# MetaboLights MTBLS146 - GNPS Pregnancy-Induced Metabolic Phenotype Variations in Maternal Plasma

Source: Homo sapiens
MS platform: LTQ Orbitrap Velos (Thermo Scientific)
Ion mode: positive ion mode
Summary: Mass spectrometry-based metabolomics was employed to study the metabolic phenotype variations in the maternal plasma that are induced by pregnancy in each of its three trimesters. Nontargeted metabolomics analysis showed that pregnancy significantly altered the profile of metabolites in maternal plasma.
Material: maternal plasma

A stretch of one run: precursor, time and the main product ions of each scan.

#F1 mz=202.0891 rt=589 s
> 25 %: 185.1024. ≤ 25 %: 113.1027, 139.1273, 156.1141.

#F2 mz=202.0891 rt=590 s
> 25 %: 185.0521. ≤ 25 %: 98.1226, 113.0748, 139.0618, 156.0799, 184.0948.

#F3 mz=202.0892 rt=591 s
> 25 %: 185.0443. ≤ 25 %: 113.1136, 139.0769, 142.1776, 156.0974, 184.1098.

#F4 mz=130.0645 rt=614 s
> 25 %: 84.0702, 87.0519. ≤ 25 %: 86.0822, 91.0049, 101.0581, 103.1415, 113.0996.

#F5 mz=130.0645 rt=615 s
> 25 %: 74.0662, 84.0778, 102.1146. ≤ 25 %: 85.0645, 87.0049, 88.1003, 98.1227, 99.1317, 103.1131, 112.1403, 113.1307.

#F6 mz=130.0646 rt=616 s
> 25 %: 74.0801, 84.0964, 87.0894. ≤ 25 %: 85.0577, 88.0964, 101.1375, 103.1200.

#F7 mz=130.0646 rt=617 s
> 25 %: 74.0381, 84.0718, 86.9958, 102.1262. ≤ 25 %: 85.0369, 99.1228, 103.1124, 113.0980.

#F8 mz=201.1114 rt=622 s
> 25 %: 111.0792, 129.0653, 183.1155. ≤ 25 %: 145.0851, 146.9630, 155.1194, 159.1668, 165.1015, 169.0875, 173.0859.

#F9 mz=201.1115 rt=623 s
> 25 %: 111.0686, 129.0820, 183.1065. ≤ 25 %: 101.0896, 147.1204, 169.0473, 173.1595, 184.1100.

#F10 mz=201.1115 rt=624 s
> 25 %: 111.0999, 129.0576, 183.1037. ≤ 25 %: 147.0427, 169.0999, 173.1174.

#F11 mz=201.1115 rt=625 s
> 25 %: 129.1029, 183.1150. ≤ 25 %: 111.0773, 147.0804, 159.1619, 169.1306, 173.0668.

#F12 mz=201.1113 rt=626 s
> 25 %: 111.1431, 129.1043, 183.1185. ≤ 25 %: 147.1256, 169.0696, 173.1109.

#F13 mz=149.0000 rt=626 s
> 25 %: 121.0277. ≤ 25 %: 107.0543, 116.9978, 131.1075.

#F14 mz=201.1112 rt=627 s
> 25 %: 129.0602, 183.0762. ≤ 25 %: 111.0501, 145.0588, 147.0582, 159.0907, 169.1149, 173.1148.

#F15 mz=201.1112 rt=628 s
> 25 %: 111.0713, 129.0593, 183.0800. ≤ 25 %: 101.0110, 147.0585, 155.0883, 159.0915, 169.0824, 173.0289, 184.0579.

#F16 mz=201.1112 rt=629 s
> 25 %: 111.0453, 129.0698, 183.0971. ≤ 25 %: 101.1210, 147.1238, 155.1502, 157.1121, 159.1594, 169.1695, 173.1002.

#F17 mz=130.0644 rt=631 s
> 25 %: 84.0963, 102.1324. ≤ 25 %: 70.0970, 86.0313, 87.0857, 98.1012, 99.1333, 101.1224, 103.1136, 112.1393.

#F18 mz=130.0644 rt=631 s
> 25 %: 84.0821. ≤ 25 %: 74.0209, 84.9984, 86.0971, 87.0549, 88.1080, 98.0197, 99.1318, 112.1531, 113.1092.

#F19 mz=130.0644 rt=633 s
> 25 %: 84.1015, 102.1067. ≤ 25 %: 74.0468, 86.1034, 87.0607, 88.0975, 99.1263, 100.0301.

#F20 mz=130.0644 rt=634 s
> 25 %: 84.0931, 87.0763, 102.1247. ≤ 25 %: 70.0552, 74.0811, 86.0952, 88.1236, 98.1317, 99.1023, 113.0747.

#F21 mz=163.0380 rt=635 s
> 25 %: 133.0779. ≤ 25 %: 130.9770, 134.0874, 135.0502, 145.0992, 149.0569.

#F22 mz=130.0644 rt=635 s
> 25 %: 84.0846, 102.1273. ≤ 25 %: 74.0717, 85.0842, 86.0891, 87.0150, 101.1111, 113.1488.

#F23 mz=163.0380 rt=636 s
> 25 %: 133.0863. ≤ 25 %: 107.0618, 130.9810, 134.0793, 135.0595, 145.0936, 149.0251.

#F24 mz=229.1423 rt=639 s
> 25 %: 129.1012, 147.0894, 211.1345. ≤ 25 %: 111.1044, 141.1870, 173.1645, 183.1719, 193.1103, 197.2136, 201.1246, 212.2286.

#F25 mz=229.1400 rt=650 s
> 25 %: 129.0520, 147.0718, 211.1361. ≤ 25 %: 83.1080, 111.1102, 141.0796, 183.0227, 187.1614, 193.0914, 197.0405, 201.2247, 212.1881.

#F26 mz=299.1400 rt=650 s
> 25 %: 271.2260, 284.1894. ≤ 25 %: 198.1242, 211.1730, 212.1839, 225.1544, 226.1483, 227.1744, 238.2116, 239.1932, 240.2126, 253.2129, 254.2177, 255.2391, 256.2147, 257.1857, 269.2329, 272.2071, 281.2476, 282.1938.

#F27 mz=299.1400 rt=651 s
> 25 %: 271.2108, 284.1749. ≤ 25 %: 198.1150, 211.1254, 212.1205, 225.1502, 226.1462, 227.1537, 238.1791, 239.1765, 240.1577, 253.1821, 254.1948, 255.2089, 256.1894, 257.2111, 269.1828, 272.2101, 281.2029, 282.1714, 283.2656, 285.3003.

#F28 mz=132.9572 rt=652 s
> 25 %: 88.9959, 101.0630. ≤ 25 %: 87.0371, 88.0719, 90.0522, 105.9787, 115.1499.

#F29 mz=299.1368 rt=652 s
> 25 %: 271.1901, 284.1819. ≤ 25 %: 198.0892, 211.1073, 212.1193, 225.0850, 226.1393, 227.1368, 238.1639, 239.1821, 240.1568, 253.1924, 254.1682, 255.1757, 256.1734, 257.1815, 269.1864, 272.2069, 281.2027, 282.1853, 285.1746.

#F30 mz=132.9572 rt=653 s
> 25 %: 88.9569, 101.0505, 105.0857. ≤ 25 %: 86.0857, 87.0725.
